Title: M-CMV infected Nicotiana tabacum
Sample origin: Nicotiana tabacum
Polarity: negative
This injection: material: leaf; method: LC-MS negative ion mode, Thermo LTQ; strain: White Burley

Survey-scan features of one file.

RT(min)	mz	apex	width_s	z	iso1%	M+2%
5.12	293.2	1.2e5	2	1	19	-
5.12	291.2	4.1e4	2	1	14	-
5.14	277.2	1.6e4	2	-	-	-
5.14	313.3	7.1e3	6	-	-	-
5.16	607.2	2.1e4	3	1	42	11
5.17	315.3	2.0e4	2	1	25	-
5.20	317.3	6.7e3	2	-	-	-
5.20	295.4	6.5e4	2	1	18	-
5.20	293.3	3.9e4	2	1	27	-
5.20	321.3	2.4e4	2	1	19	-
5.20	635.2	1.6e4	2	1	24	13
5.20	263.3	7.4e3	3	-	-	-
5.20	815.6	6.1e3	2	-	-	-
5.20	290.2	4.8e3	2	-	-	-
5.21	456.8	5.6e4	2	1	23	-
5.21	579.1	9.9e3	1	1	31	16
5.21	414.1	7.9e3	2	1	40	-
5.21	775.4	4.8e3	2	-	-	-
5.22	633.1	7.8e3	2	1	43	-
5.22	413.2	6.7e3	3	-	-	-
5.23	596.5	1.3e4	3	-	-	-
5.23	222.4	1.1e4	1	-	-	-
5.23	649.2	9.0e3	2	1	27	-
5.23	319.3	7.9e3	2	-	-	-
5.24	593.2	7.7e3	2	1	37	-
5.25	621.1	1.3e5	2	1	30	6
5.25	199.2	6.5e4	2	1	14	-
5.25	315.3	7.1e3	2	-	-	-
5.25	551.2	4.8e3	2	-	-	-
5.26	295.3	4.8e4	2	1	21	-
5.27	385.2	2.5e4	2	1	21	-
5.27	355.3	5.4e3	2	-	-	-
5.28	277.3	4.3e4	2	1	20	-
5.29	593.2	1.6e4	2	1	24	-
5.29	579.1	7.6e3	3	1	31	13
5.29	249.3	6.4e3	2	-	-	-
5.29	307.3	6.3e3	2	1	32	-
5.29	265.2	1.7e5	2	1	13	6
5.29	297.3	8.2e4	3	1	19	-
5.29	299.4	2.8e4	2	1	23	-
5.29	326.9	2.8e4	1	-	-	-
5.29	358.9	2.2e4	2	-	-	-
5.29	663.1	1.5e4	2	1	33	11
5.29	596.7	6.7e3	2	-	-	-
5.30	900.9	1.2e4	2	1	35	-
5.31	635.1	1.8e5	2	1	30	8
5.31	321.2	1.4e4	2	1	25	-
5.31	551.2	7.1e3	2	1	25	14
5.32	238.4	1.3e4	1	-	-	-
5.32	352.4	5.3e3	2	-	-	-
5.32	291.4	5.1e3	3	-	-	-
5.32	213.2	2.5e6	2	1	15	1
5.33	299.3	2.3e4	2	1	28	-
5.33	859.3	7.8e3	14	1	50	-
5.33	845.3	4.9e3	11	-	-	-
5.33	774.8	4.8e3	3	-	-	-
5.35	311.3	2.1e5	2	1	19	7
5.35	372.9	4.8e4	2	1	24	14
5.35	309.4	2.4e4	2	-	-	-
5.35	642.8	8.8e3	2	1	33	-
5.35	395.1	6.9e3	2	-	-	-
5.35	988.7	6.5e3	2	1	88	-
5.36	677.1	2.1e4	2	1	35	9
5.36	577.5	1.2e4	2	1	29	18
5.36	372.2	6.7e3	1	-	-	-
5.37	269.3	1.1e4	2	1	19	-
5.37	481.4	4.7e3	2	-	-	-
5.38	593.4	3.0e4	4	1	25	11
5.38	431.3	2.1e4	3	1	19	-
5.38	421.4	8.9e3	2	-	-	-
5.38	518.4	8.2e3	2	1	36	-
5.38	658.4	6.9e3	1	-	-	-
5.38	321.4	6.7e3	6	-	-	-
5.38	235.2	6.6e3	2	-	-	-
5.38	862.3	6.2e3	7	-	-	-
5.38	422.5	5.0e3	3	-	-	-
5.38	254.4	4.3e6	2	1	16	2
5.38	253.6	1.5e6	2	-	-	-
5.38	252.6	1.8e5	2	-	-	-
5.38	509.5	1.3e5	2	-	-	-
5.38	508.6	1.0e5	2	-	-	-
5.38	913.4	5.7e4	13	1	61	-
5.38	507.6	3.1e4	2	-	-	-
5.38	251.5	2.3e4	2	-	-	-
5.38	353.3	1.7e4	2	1	27	-
5.38	300.3	1.4e4	2	-	-	-
5.38	683.6	8.7e3	8	-	-	-
5.38	511.5	8.7e3	3	-	-	-
5.38	352.3	6.1e3	2	-	-	-
5.38	765.6	5.8e3	8	-	-	-
5.38	745.5	5.6e3	15	1	47	-
5.38	586.4	5.3e3	3	-	-	-
5.38	659.0	4.9e3	6	-	-	-
5.39	505.5	2.3e4	2	1	38	-
5.40	227.2	1.2e5	2	1	17	-
5.40	653.4	1.9e4	3	1	30	-
5.40	655.6	1.4e4	3	-	-	-
5.41	277.3	1.3e5	2	1	19	-
5.41	635.0	9.7e3	2	-	-	-
5.41	397.4	9.1e3	2	-	-	-
5.41	669.6	2.6e4	3	1	55	15
5.41	295.4	1.1e4	2	1	21	-
5.41	520.4	8.4e3	3	-	-	-
5.41	334.5	7.6e3	4	-	-	-
5.42	325.4	2.5e5	2	1	24	9
5.42	386.9	4.7e4	3	1	25	11
5.42	595.5	1.4e4	2	1	37	-
5.42	656.7	1.4e4	2	1	37	-
5.42	409.2	7.1e3	2	-	-	-
5.42	441.4	5.9e3	2	1	23	-
5.43	221.3	9.2e3	2	1	18	-
5.43	476.5	6.0e3	2	-	-	-
5.43	293.4	3.1e4	2	1	20	-
5.43	379.5	6.7e3	2	-	-	-
5.43	848.4	6.4e3	8	-	-	-
5.43	681.7	6.1e3	4	-	-	-
5.44	301.4	1.8e4	2	1	31	-
5.44	244.3	9.3e3	2	1	17	-
5.45	861.7	6.4e3	5	-	-	-
5.46	271.4	4.0e4	2	1	16	-
5.46	433.4	3.8e4	3	1	27	7
5.46	653.5	2.2e4	2	1	37	-
5.46	270.5	1.5e4	2	-	-	-
5.46	269.4	1.3e4	5	-	-	-
5.46	485.3	1.1e4	2	1	29	13
5.46	695.6	1.1e4	2	1	48	-
5.46	841.7	8.7e3	8	-	-	-
5.46	697.7	5.8e3	2	-	-	-
5.46	507.5	1.3e4	2	1	30	-
5.46	297.4	1.1e4	2	-	-	-
5.46	262.4	5.3e3	3	-	-	-
5.47	241.3	3.9e4	2	-	-	-
5.47	242.4	1.4e4	3	1	17	-
5.47	555.5	1.3e4	3	1	28	-
5.47	157.2	7.8e3	4	-	-	-
5.48	481.4	1.1e5	2	1	31	18
5.48	775.4	3.1e4	9	1	56	-
5.49	279.3	1.4e5	2	1	21	-
5.49	339.4	1.2e5	2	1	24	8
5.49	935.4	1.1e5	7	1	53	-
5.49	751.4	2.1e4	10	-	-	-
5.49	401.0	1.9e4	3	1	28	-
5.49	394.4	1.8e4	2	1	29	-
5.49	396.4	8.0e3	2	-	-	-
5.49	753.4	6.6e3	15	1	49	-
5.49	423.4	6.2e3	8	1	33	-
5.49	400.3	5.3e3	4	-	-	-
5.49	863.3	5.2e3	11	-	-	-
5.50	337.5	8.6e3	2	-	-	-
5.50	495.5	6.9e3	3	-	-	-
5.50	550.7	6.8e3	8	1	43	-
5.51	485.5	8.0e3	3	1	46	-
5.51	291.4	6.9e3	2	1	33	-
5.51	951.4	6.4e3	4	-	-	-
5.52	831.6	4.7e4	7	1	61	-
5.52	675.4	3.1e4	2	1	38	-
5.52	571.5	2.0e4	2	-	-	-
5.52	371.3	5.1e3	2	-	-	-
5.52	205.2	3.5e4	2	-	-	-
5.52	750.7	9.0e3	6	-	-	-
5.52	267.4	8.8e3	3	-	-	-
5.53	331.4	2.2e5	54	1	26	-
5.53	712.6	1.0e5	7	1	42	11
5.53	483.5	5.7e4	2	1	24	-
5.53	833.7	2.6e4	8	1	41	18
5.53	409.4	1.9e4	2	1	27	-
5.53	489.3	1.5e4	2	1	35	-
5.53	752.4	1.3e4	10	-	-	-
5.53	373.3	9.5e3	18	-	-	-
5.53	680.8	6.8e3	21	-	-	-
5.53	399.1	6.0e3	6	-	-	-
5.53	460.6	4.9e3	3	-	-	-
5.53	618.7	4.8e3	3	1	54	-
5.54	305.3	2.6e5	2	1	20	3
5.54	286.6	2.4e5	2	1	18	2
5.54	285.5	6.0e4	2	-	-	-
5.54	862.1	1.1e4	16	-	-	-
5.54	773.5	1.0e4	7	-	-	-
5.54	284.5	9.9e3	2	-	-	-
5.54	381.4	8.0e3	2	1	23	20
5.54	367.4	5.4e3	8	-	-	-
5.54	763.7	5.2e3	4	1	75	-
5.54	819.7	3.8e4	7	1	49	-
5.54	748.6	9.6e3	8	-	-	-
5.55	396.4	1.3e4	2	-	-	-
5.55	697.7	7.8e3	2	1	55	-
5.56	255.3	1.8e6	2	1	16	2
5.56	473.4	4.7e5	2	1	31	6
5.56	511.0	6.6e4	2	-	-	-
5.56	675.4	5.6e4	2	1	31	10
5.56	536.0	1.7e4	2	1	15	-
5.56	587.3	9.8e3	2	1	33	-
5.56	601.3	6.9e3	2	-	-	-
5.56	804.2	6.5e3	2	1	81	-
5.56	701.1	6.3e3	2	-	-	-
5.56	918.5	6.1e3	4	1	64	-
5.56	533.6	6.0e3	2	-	-	-
5.56	863.6	5.4e3	3	-	-	-
5.56	301.4	1.2e4	3	1	29	18
5.56	849.5	6.5e3	3	1	39	-
5.56	863.2	6.1e3	9	-	-	-
5.56	701.6	5.9e3	3	1	40	-
5.56	709.7	5.2e3	8	-	-	-
5.56	847.0	4.8e3	5	-	-	-
5.56	509.4	4.7e3	2	-	-	-
5.57	861.6	5.8e3	5	-	-	-
5.58	495.4	8.6e3	3	1	38	-
5.58	885.2	8.5e3	14	-	-	-
5.58	183.1	5.0e3	91	-	-	-
5.59	254.7	2.5e4	6	-	-	-
5.59	862.5	7.4e3	4	-	-	-
5.59	281.3	3.7e5	2	1	17	-
5.59	476.4	8.7e3	2	-	-	-
5.60	857.7	6.6e3	7	-	-	-
5.60	489.4	4.7e3	2	-	-	-
5.61	872.7	6.5e3	3	-	-	-
5.61	871.2	5.9e3	23	-	-	-
5.61	915.5	4.9e4	12	1	54	18
5.61	858.9	7.0e3	7	-	-	-
5.61	578.2	5.6e3	2	1	33	-
5.61	687.6	4.9e3	8	-	-	-
5.62	677.3	7.2e3	2	1	52	-
5.63	302.6	3.7e4	2	1	18	-
5.63	301.6	1.0e4	2	-	-	-
5.63	299.4	8.1e3	2	-	-	-
5.63	500.6	5.5e3	2	-	-	-
5.64	685.6	2.2e4	7	1	41	-
5.64	476.5	1.8e4	2	1	38	-
5.65	269.4	5.2e4	2	1	15	-
5.65	743.6	2.9e4	5	1	40	-
5.65	333.5	1.8e4	26	-	-	-
5.65	349.3	1.3e4	2	1	13	-
5.65	914.8	6.7e3	3	-	-	-
5.66	219.2	7.3e4	3	1	16	2
5.66	485.5	1.1e4	2	1	33	-
5.66	379.8	1.0e4	5	-	-	-
5.66	348.5	7.5e3	7	-	-	-
5.67	791.7	1.6e4	14	1	48	-
5.67	336.5	4.9e4	5	1	27	5
5.67	412.0	1.9e4	5	1	23	10
5.67	922.7	1.6e4	2	-	-	-
5.67	926.4	1.1e4	5	-	-	-
5.67	886.3	1.1e4	5	-	-	-
5.67	398.1	1.1e4	4	-	-	-
5.67	339.5	6.6e3	4	1	28	-
5.67	942.6	5.3e3	8	-	-	-
5.68	885.4	8.7e3	9	-	-	-
5.69	937.6	3.3e5	7	1	69	-
5.69	499.5	3.6e4	2	1	29	5
5.69	924.3	3.1e4	6	1	51	-
5.69	356.5	9.3e3	5	-	-	-
5.69	593.9	7.4e3	3	1	62	-
5.69	92.2	6.4e3	15	-	-	-
5.69	314.6	6.1e3	3	-	-	-
5.69	637.1	4.7e3	7	-	-	-
5.69	773.4	3.6e5	6	1	46	13
5.69	112.0	3.9e4	276	-	-	-
5.69	513.3	2.6e4	7	1	33	-
5.69	777.4	2.5e4	12	-	-	-
5.69	887.3	2.2e4	11	-	-	-
5.69	645.8	2.0e4	20	1	44	24
5.69	400.3	1.3e4	3	-	-	-
5.69	399.1	6.9e3	6	-	-	-
5.69	829.7	6.1e3	7	-	-	-
5.69	779.4	5.4e3	13	1	40	-
5.70	936.9	7.2e4	5	-	-	-
5.70	401.0	4.4e4	3	-	-	-
5.70	923.4	4.2e4	7	1	90	-
5.70	358.2	6.8e3	3	-	-	-
5.70	816.3	6.5e3	4	1	66	25
5.71	411.5	8.0e3	7	-	-	-
5.71	518.7	7.5e3	10	-	-	-
5.71	372.8	6.1e3	10	-	-	-
5.72	862.2	8.1e3	4	-	-	-
5.72	831.0	5.4e3	9	-	-	-
5.72	889.4	5.0e3	5	-	-	-
5.72	415.5	4.8e3	3	-	-	-
5.72	776.4	1.3e4	7	-	-	-
5.73	664.5	2.2e4	2	-	-	-
5.73	764.5	1.8e4	3	1	58	22
5.73	650.5	1.5e4	3	1	34	-
5.73	634.8	9.6e3	2	-	-	-
5.73	710.4	9.4e3	4	-	-	-
5.73	763.7	6.5e3	5	-	-	-
5.73	515.4	5.5e3	7	-	-	-
5.73	912.3	5.4e3	2	-	-	-
5.73	525.6	5.4e3	2	-	-	-
5.74	318.6	3.6e6	2	1	18	2
5.74	317.6	9.3e5	3	-	-	-
5.74	637.6	2.5e5	2	1	30	6
5.74	636.7	1.4e5	2	-	-	-
5.74	316.6	1.2e5	4	-	-	-
5.74	954.6	4.8e4	3	1	59	26
5.74	711.1	3.7e4	2	1	30	-
5.74	953.6	2.5e4	2	-	-	-
5.74	635.2	2.1e4	5	-	-	-
5.74	364.4	1.5e4	2	1	35	-
5.74	676.4	1.4e4	2	1	62	-
5.74	664.0	1.2e4	3	-	-	-
5.74	664.8	1.1e4	4	-	-	-
5.74	722.5	1.0e4	2	1	62	-
5.74	721.4	9.3e3	4	-	-	-
5.74	667.5	9.0e3	2	1	39	-
5.74	884.7	7.3e3	3	-	-	-
5.74	416.5	6.4e3	2	-	-	-
5.74	653.5	6.1e3	3	-	-	-
5.74	675.5	5.7e3	3	-	-	-
5.74	789.1	5.3e3	4	-	-	-
5.75	316.8	1.5e5	3	-	-	-
5.75	697.1	8.3e3	2	1	50	-
5.75	836.0	5.8e3	4	-	-	-
5.75	886.6	1.1e4	5	-	-	-
5.76	452.5	1.8e4	2	1	28	-
5.76	594.2	1.6e4	3	1	35	11
5.76	778.4	1.5e4	6	-	-	-
5.76	185.1	1.4e4	112	-	-	-
5.76	602.0	6.0e3	2	-	-	-
5.77	580.2	1.0e4	2	1	25	-
5.77	329.3	6.2e3	7	-	-	-
5.77	283.4	2.2e6	2	1	16	2
5.77	567.1	9.3e4	2	1	27	-
5.77	184.1	1.6e4	134	-	-	-
5.77	186.1	1.5e4	71	-	-	-
5.77	729.3	9.1e3	3	-	-	-
5.77	730.2	8.4e3	2	-	-	-
5.77	352.6	6.5e3	4	-	-	-
5.77	872.6	6.0e3	7	-	-	-
5.78	641.2	2.2e4	2	1	57	15
5.78	629.1	1.3e4	2	1	33	-
5.78	772.7	9.8e3	3	-	-	-
5.79	922.6	5.0e3	5	-	-	-
5.80	446.5	3.5e4	49	-	-	-
5.80	638.8	5.0e3	3	-	-	-
5.80	517.6	1.7e4	29	-	-	-
5.80	560.7	1.4e4	29	1	57	-
5.80	350.6	1.1e4	3	1	32	-
5.80	277.4	7.1e3	2	-	-	-
5.81	459.5	1.1e4	27	-	-	-
5.81	659.1	8.4e3	1	-	-	-
5.81	776.7	8.1e3	4	-	-	-
5.81	942.9	5.4e3	3	-	-	-
5.82	345.5	4.4e5	50	1	26	-
5.82	445.5	8.5e4	50	-	-	-
5.82	227.3	5.8e4	2	1	15	5
5.82	301.0	3.3e4	2	1	19	-
5.82	718.7	1.7e4	31	-	-	-
5.82	309.5	1.0e4	2	1	17	-
5.82	343.6	5.1e3	4	-	-	-
5.83	659.7	2.6e4	8	1	46	-
5.83	447.6	1.4e4	49	1	29	-
5.83	750.7	9.3e3	7	-	-	-
5.83	653.4	7.4e3	4	-	-	-
5.83	856.0	5.1e3	7	-	-	-
5.83	759.7	3.6e4	31	1	70	-
5.83	790.7	1.2e4	19	-	-	-
5.83	669.6	1.2e4	6	1	67	-
5.83	355.1	1.1e4	6	-	-	-
5.83	697.6	5.9e3	11	1	60	-
5.84	751.4	1.6e4	12	1	51	-
5.84	748.5	1.3e4	6	1	60	-
5.84	703.4	1.1e4	5	1	64	-
5.84	167.1	7.1e3	4	-	-	-
5.84	863.3	6.8e3	7	-	-	-
5.84	708.8	5.3e3	6	-	-	-
5.84	739.5	5.3e3	2	-	-	-
5.85	400.9	8.7e5	4	1	20	-
5.85	283.4	8.2e5	3	1	19	2
5.85	91.0	1.8e5	4	1	5	-
5.85	135.0	1.7e5	4	1	5	-
5.85	356.4	6.9e4	2	-	-	-
5.85	703.1	1.3e4	4	1	52	-
5.85	689.3	7.9e3	4	1	55	24
5.85	393.2	7.1e3	3	-	-	-
5.85	397.6	6.5e3	4	-	-	-
5.85	821.7	5.1e3	10	1	64	-
5.85	917.6	4.9e3	5	-	-	-
5.85	419.4	4.8e3	4	-	-	-
5.85	357.0	6.0e5	3	1	20	4
5.85	715.2	1.6e5	3	1	35	-
5.85	721.6	4.2e4	4	1	41	17
5.85	375.1	2.4e4	4	1	26	19
5.85	712.6	2.1e4	6	1	54	-
5.85	671.4	1.2e4	4	1	66	-
5.85	873.1	1.0e4	1	-	-	-
5.85	788.8	8.8e3	5	-	-	-
5.85	418.5	7.2e3	5	-	-	-
5.85	431.6	7.0e3	4	-	-	-
5.85	803.0	7.0e3	4	1	54	-
5.85	395.5	5.2e3	8	-	-	-
5.86	400.2	2.5e5	3	-	-	-
5.86	403.4	6.2e4	10	-	-	-
5.86	717.6	3.9e4	11	-	-	-
5.86	714.5	1.9e4	3	-	-	-
5.86	432.6	1.2e4	3	1	39	-
5.86	888.3	9.6e3	34	-	-	-
5.86	398.5	8.9e3	3	-	-	-
5.86	702.7	8.0e3	5	-	-	-
5.86	847.6	7.1e3	4	-	-	-
5.87	328.9	7.0e3	4	-	-	-
5.88	745.3	2.3e5	5	1	44	13
